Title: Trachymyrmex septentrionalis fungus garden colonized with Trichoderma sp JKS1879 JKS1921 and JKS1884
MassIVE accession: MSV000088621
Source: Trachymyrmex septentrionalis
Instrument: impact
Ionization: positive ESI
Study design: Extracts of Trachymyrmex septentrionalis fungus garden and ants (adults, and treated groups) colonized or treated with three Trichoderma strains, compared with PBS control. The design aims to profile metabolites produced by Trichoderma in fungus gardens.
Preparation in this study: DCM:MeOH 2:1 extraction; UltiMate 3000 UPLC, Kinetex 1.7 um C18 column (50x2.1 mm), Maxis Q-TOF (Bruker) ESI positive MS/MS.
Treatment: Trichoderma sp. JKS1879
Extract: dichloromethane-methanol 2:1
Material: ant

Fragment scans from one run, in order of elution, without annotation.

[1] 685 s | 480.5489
strong (>30%): 480.5478 328.3562
medium (5-30%): 329.3623
weak (<5%): 310.3416 356.3897 338.3781 256.2638 256.2996 478.5348 284.3327 228.2707 228.2340 267.2717 172.2188 357.3880

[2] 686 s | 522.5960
strong (>30%): 522.5941
medium (5-30%): 270.3162 268.3030 520.5768 296.3293
weak (<5%): 328.3585 506.5575 297.3294 356.3809 271.3148 352.3892 282.3146 267.2747 269.2956 286.3172 339.3982 272.3000 284.3345 370.4094 312.3598 111.1258 240.2450 299.3467 256.3020 482.9979 239.2515 329.3604 341.1725 520.4918 194.1918 185.1607 298.2796 481.2940 155.1414 212.2378 323.3289

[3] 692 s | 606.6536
strong (>30%): 606.6531
medium (5-30%): 352.3938 296.3281
weak (<5%): 604.6705 604.6386 323.3263 590.6550 353.3934 268.2729 267.2725 591.6584 340.3816 326.3822 356.3990 297.3323 328.3502 97.1075 298.3116 284.3253 312.3185 282.3204 109.1041 284.2913 123.0716 286.3038 324.3323 185.1803 245.2639 276.2707 604.3654 282.2877 309.3130 326.1901 338.3753 197.0834 520.5762

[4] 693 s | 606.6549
strong (>30%): 606.6545
medium (5-30%): 296.3302 267.2677 590.6678
weak (<5%): 323.3301 604.6757 340.3974 352.3922 604.6318 328.3545 109.1068 300.3222 282.2772 284.3290 282.3166 604.4221 356.3869 324.3377 291.1311 591.6533 270.3074 353.4003 297.3288 311.3249 223.2042 237.2180 588.6610 522.5972 355.0764 341.3919 235.1698 561.9368 283.2880 299.3111 341.3501 421.2119

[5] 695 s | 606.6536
strong (>30%): 606.6546
medium (5-30%): 296.3288 267.2695 604.6723 352.3969
weak (<5%): 323.3286 328.3600 284.3218 590.6651 324.3408 297.3321 340.3953 326.3778 282.3108 339.3842 109.1029 151.1546 285.3369 300.3202 310.3454 591.6792 327.3766 357.3871 591.6469 185.1282 370.4232 202.1387 282.2562 283.3042 95.0898 167.1113 175.1530 342.4084 341.3884 286.3077 294.3177

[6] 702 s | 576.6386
strong (>30%): 576.6390 270.3181 326.3728 295.2976 300.3268 267.2596
medium (5-30%): 268.2734 296.3377 324.3382 560.5817 562.6129 101.0775 172.1674 574.6202 310.2785 521.3789 242.2515 271.3016 312.3642 177.1701

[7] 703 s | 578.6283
strong (>30%): 578.6243 300.3266
medium (5-30%): 296.3293 324.3600 270.3163 576.6277 295.2934 282.2813
weak (<5%): 323.3288 239.2343 301.3257 282.3113 268.3020 536.5803 284.3326 324.3349 256.3002 340.3497 267.2678 560.6174 342.3311 353.3936 296.2970 326.3752 102.1356 354.3703 340.3873 352.3931 562.6293 305.1278 478.5331 343.3477 152.1252 243.1095 563.6445 384.4427

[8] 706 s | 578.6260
strong (>30%): 578.6268 300.3276
medium (5-30%): 576.6404 296.3310 284.3327 267.2666 282.3192 239.2372 271.3093 326.3753
weak (<5%): 295.2972 313.3586 562.6176 324.3554 270.3143 352.3952 563.6411 537.5815 268.3014 269.3068 312.3536 575.4374 301.3334 328.3216 576.3981 296.3024 408.4575 342.3461 101.0742 270.2574 326.3419 124.0883 237.0733 257.2571 323.2716 338.3827

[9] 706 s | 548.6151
strong (>30%): 267.2687 548.6187 296.3279 356.3806
medium (5-30%): 284.3294 268.2720 121.0676 326.3919 534.5892 281.2939 312.3544 431.2008 286.3415 546.5890 396.3702 534.6229 314.3008 117.9647 123.1240 180.1757 395.4095 132.1035 204.1764 298.3450 326.3720 300.3188 205.0870 301.3206 248.1556 298.3225 310.7654
weak (<5%): 338.2770 197.0895 263.2423 294.2717 324.3472

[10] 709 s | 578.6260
strong (>30%): 578.6234 300.3260
medium (5-30%): 576.6417 296.3350 324.3652 282.3147 326.3786 562.6207 301.3341
weak (<5%): 268.2931 239.2343 312.3586 295.2929 338.3431 284.3409 270.3092 267.2712 284.2325 323.3330 256.3051 520.5781 284.2909 298.2967 326.3364 352.3952 296.2909 408.4074 283.3186 563.6307 340.3909 341.3341 420.4637 328.3596 562.5851 299.3150 297.3598

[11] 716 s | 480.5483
strong (>30%): 480.5490
medium (5-30%): 328.3599
weak (<5%): 284.3296 338.3737 356.3889 300.3283 338.3996 312.3640 272.2892 477.8164 257.3098 256.2919 309.0968 311.2951 254.2763 285.2955 330.3604 111.0860 269.7198 419.1845 139.1181 225.0031 339.3955 290.1501 183.0848 229.2733

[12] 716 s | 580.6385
strong (>30%): 578.6297 580.6386 300.3266
medium (5-30%): 324.3603 295.2976 562.6223 296.3221 326.3434 284.3273 301.3335 268.3002 256.2908 271.3174
weak (<5%): 563.6310 323.3282 328.3477 577.6592 285.3383 352.3853

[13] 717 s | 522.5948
strong (>30%): 522.5946
medium (5-30%): 270.3154 520.5798 268.2972
weak (<5%): 296.3303 328.3549 267.2656 282.3117 269.3031 256.3016 115.9729 284.3328 506.5683 312.3615 239.2387 286.3165 298.3134 282.1678 352.3950 300.3209 284.2909 356.3834 441.7973 254.2802 520.4920 254.2493 339.3682 328.2714 242.2924

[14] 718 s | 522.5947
strong (>30%): 522.5943
medium (5-30%): 296.3320 520.5819
weak (<5%): 268.3000 328.3560 270.3164 239.2378 284.3307 297.3356 267.2711 506.5633 269.2977 352.3908 282.3124 242.2859 271.3282 256.3001 300.3256 296.2698 356.3918 109.1037 269.0776 433.2774 187.0324 287.0165 97.1107 440.4693 324.3372 403.1774

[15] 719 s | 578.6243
strong (>30%): 578.6235 300.3269
medium (5-30%): 576.6336 562.6161 324.3568 282.3160 268.3006 296.3314 295.3016 284.3300 301.3282
weak (<5%): 270.3126 271.3205 326.3672 298.3086 323.3255 300.2725 352.3892 327.3782 97.1137 113.1369 280.2982 102.1308 560.6082 171.1522 267.2705 269.3080 352.3573 197.1500 239.2431 417.2859 422.4836 498.5098 338.3860 341.3536 444.2022

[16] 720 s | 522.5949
strong (>30%): 522.5931
medium (5-30%): 270.3140 268.3025
weak (<5%): 520.5820 296.3320 328.3587 284.3348 256.2972 506.5643 300.3260 507.5690 520.5184 282.3199 275.1591 273.2952 200.2449 239.2338 329.3669 520.2582 356.3965 297.3535 272.2964 298.3460 183.1783 201.1658 271.3204 109.0989 241.2478 170.1825 519.3744 214.2603 197.0635 329.8483 153.0571 353.4049 211.0806

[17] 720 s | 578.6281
strong (>30%): 578.6301 300.3231
medium (5-30%): 296.3278 576.6455 352.3921 326.3798 284.3271 324.3631 268.2956 270.3155 271.3137 301.3296 282.3187 239.2368 326.3449 267.2609
weak (<5%): 356.3860 562.6203 366.4040 298.3174 328.3582 297.3354 563.6136 312.3571 295.2958 338.3810 325.3672 294.3095 111.1229 444.2383 157.1266 202.2180 254.2768 575.4316 324.3267 365.1862

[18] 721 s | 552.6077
strong (>30%): 552.6069 550.6186 296.3303 356.3869
medium (5-30%): 267.2681 297.3329 357.3911 300.3231 534.5909 298.3169 284.3339
weak (<5%): 338.3813

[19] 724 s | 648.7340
strong (>30%): 648.7344
medium (5-30%): 284.2928 646.7252 592.6613 632.6833 300.2853 285.2982 397.1919 591.6547 324.3546
weak (<5%): 220.2047 152.1539

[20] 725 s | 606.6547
strong (>30%): 606.6535
medium (5-30%): 323.3288 296.3316
weak (<5%): 352.3947 267.2680 284.3296 604.6401 353.3961 282.3200 590.6620 591.6694 270.3132 324.3756 294.3104 352.3592 268.2730 328.3521 341.3961 326.3813 297.3169 109.1063 405.2066 300.3250 604.5596 589.6127 282.2900 542.3207 453.4761 340.3587 254.2924 338.3652 357.3886 536.5815 356.4200 324.3383 340.3994

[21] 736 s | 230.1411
strong (>30%): 230.1418 148.0895 124.0903
medium (5-30%): 189.1147 149.0845 172.0900 125.0954 107.0633 190.1133 104.0561
weak (<5%): 190.0737 228.1304 149.0517 213.1180 108.0599 121.0781 132.0561

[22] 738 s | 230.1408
strong (>30%): 230.1407 148.0896
medium (5-30%): 124.0906 189.1186 107.0669 149.0866 172.0877 190.1175
weak (<5%): 125.0919 131.0622 173.0883 150.0937 171.0827 188.1157 190.0971 132.0629 145.0939 182.8726 121.0676 184.8907 150.0639 213.1164

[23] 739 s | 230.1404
strong (>30%): 230.1402 124.0912
medium (5-30%): 148.0890 149.0832 189.1139 107.0657 108.0685 190.1068
weak (<5%): 213.1102 172.0919 173.0946 125.0982 228.1357 132.0929 157.0704 214.1221 135.0740 132.9580 133.0645 148.1185 186.0931

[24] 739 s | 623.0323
strong (>30%): 540.0052 623.0320 477.9889
medium (5-30%): 558.0164 475.9935 393.9695 455.9824 413.9774 415.9704 351.9570 541.0078 289.9453 290.9276 331.9532 457.9837 226.9506 287.9462 269.9365 478.9768
weak (<5%): 395.9636 292.9267 602.0082 329.9621

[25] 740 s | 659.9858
strong (>30%): 208.2063 502.5001 520.5101 206.1906
medium (5-30%): 503.4943 336.3303 500.4778 226.9503 207.1944 209.1915 337.3197 107.0864 121.1061 521.4909 520.4627 208.1754 124.0410 558.0245 178.1589 234.2224 312.3231 278.9063 501.4730 150.1319 265.2193 320.8554 475.0233

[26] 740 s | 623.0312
strong (>30%): 540.0036 623.0325 477.9875 558.0162
medium (5-30%): 393.9705 475.9907 415.9698 455.9871 413.9755 331.9549 541.0091 351.9605 457.9800 289.9376 291.9414 333.9501 125.9959 245.9385
weak (<5%): 269.9373 288.9364 411.9829 478.9882 274.9369 226.9545

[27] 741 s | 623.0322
strong (>30%): 540.0048 623.0326 477.9866 558.0167
medium (5-30%): 393.9701 475.9923 455.9868 415.9709 413.9768 331.9511 541.0105 289.9417 353.9525 351.9613 333.9507 457.9828 287.9457
weak (<5%): 373.9638 559.0269 311.9479 247.9324

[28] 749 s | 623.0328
strong (>30%): 623.0319 540.0062 477.9885 558.0170
medium (5-30%): 475.9928 393.9706 455.9872 415.9721 413.9766 331.9522 541.0081 351.9596 353.9553 289.9423 478.9867 457.9862
weak (<5%): 395.9638 373.9644 559.0208 290.9308

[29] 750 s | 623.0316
strong (>30%): 540.0054 623.0330 477.9892 558.0153
medium (5-30%): 475.9926 455.9857 393.9695 415.9709 541.0071 413.9783 331.9537 351.9594 289.9413 353.9540 478.9839
weak (<5%): 457.9828 373.9657 311.9483 269.9366 287.9465

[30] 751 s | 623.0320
strong (>30%): 540.0054 623.0323 477.9888 558.0165
medium (5-30%): 393.9687 475.9931 455.9861 413.9753 415.9711 331.9536 541.0068 457.9834 351.9598 289.9430 287.9468 353.9539
weak (<5%): 269.9371 373.9639 478.9925 329.9578 311.9455 395.9674

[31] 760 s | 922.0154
strong (>30%): 922.0126
medium (5-30%): 622.0342 705.9796 891.7977 232.9307 623.0280 789.9911 440.1448 376.9070 733.6564 721.8409 119.0904 602.0207
weak (<5%): 205.0256 178.9821 318.7970 488.2946 648.3235 735.9977 798.3967 480.8320

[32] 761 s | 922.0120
strong (>30%): 922.0204
medium (5-30%): 622.0272 705.9897 460.1673 677.9891 250.9374 210.9931 177.9812 678.6769 613.6662 611.2469 634.0281 830.0657 476.9275 873.1886 807.5397 830.8969 878.8381 131.0401 916.0753 305.2365 773.7320
weak (<5%): 160.9721 244.1064 559.2494

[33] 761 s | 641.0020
strong (>30%): 602.0195
medium (5-30%): 250.9395 640.9973 551.3207 622.0320 582.0240 547.6974 534.4386 326.8184 516.4226 603.0022 214.9207 431.2559 517.9325 599.0281 461.1383 488.8062 520.0118 347.8925 514.6527 509.0310

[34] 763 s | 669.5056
strong (>30%): 622.0304
medium (5-30%): 623.0328 540.0037 602.0077 602.0442 624.0253 248.9002 582.0074
weak (<5%): 584.3210 224.9394 571.6693 290.9799

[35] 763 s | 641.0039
strong (>30%): 602.0255
medium (5-30%): 582.0155 640.9969 622.0314 603.0218 489.7855 259.8596 623.0399 428.6927 461.9174 502.2363 517.7018 538.7505 460.1507 241.9332 584.6344 258.9266 444.4592 477.9935 336.8903 473.5723 516.7249

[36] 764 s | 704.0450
strong (>30%): 644.0110 602.0315
medium (5-30%): 645.0210 622.0098 582.0132 624.0402 384.7947 614.2910 548.1953 685.9648 625.3245 125.9967 622.0562 483.0240 500.9757 489.8593 585.7084 357.9007 579.6515 583.1530 639.9661
weak (<5%): 496.1263 233.9440 417.9344 563.7859 250.9382 447.8336

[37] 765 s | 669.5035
strong (>30%): 622.0335
medium (5-30%): 602.0305 623.0347 540.0012 621.9661 582.0249 358.3327
weak (<5%): 530.7285 250.9364 402.7910 583.8488 558.0311 181.0130

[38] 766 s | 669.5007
strong (>30%): 622.0275
medium (5-30%): 623.0222 602.0209 624.0221 540.0054

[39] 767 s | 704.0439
strong (>30%): 644.0142 602.0247
medium (5-30%): 622.0201 645.0175 266.9067 497.9814 540.0045 603.0415 250.9412 685.9506 582.0248 575.1067 665.9564 619.9782 653.7112 592.0132 442.7109 515.6976 578.3121 617.8134 375.1161 581.7105 273.8796 152.9786 329.9718 615.5845 111.0955 586.1972 646.0338 608.7108 662.0487 678.0229

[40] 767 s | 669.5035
strong (>30%): 622.0314 602.0276
medium (5-30%): 623.0326 641.0277 540.0020 519.9932 582.0121 624.0427 641.4993
weak (<5%): 395.6916 477.9940 250.9482 547.2469 169.9574 274.9597 461.1591 531.7134
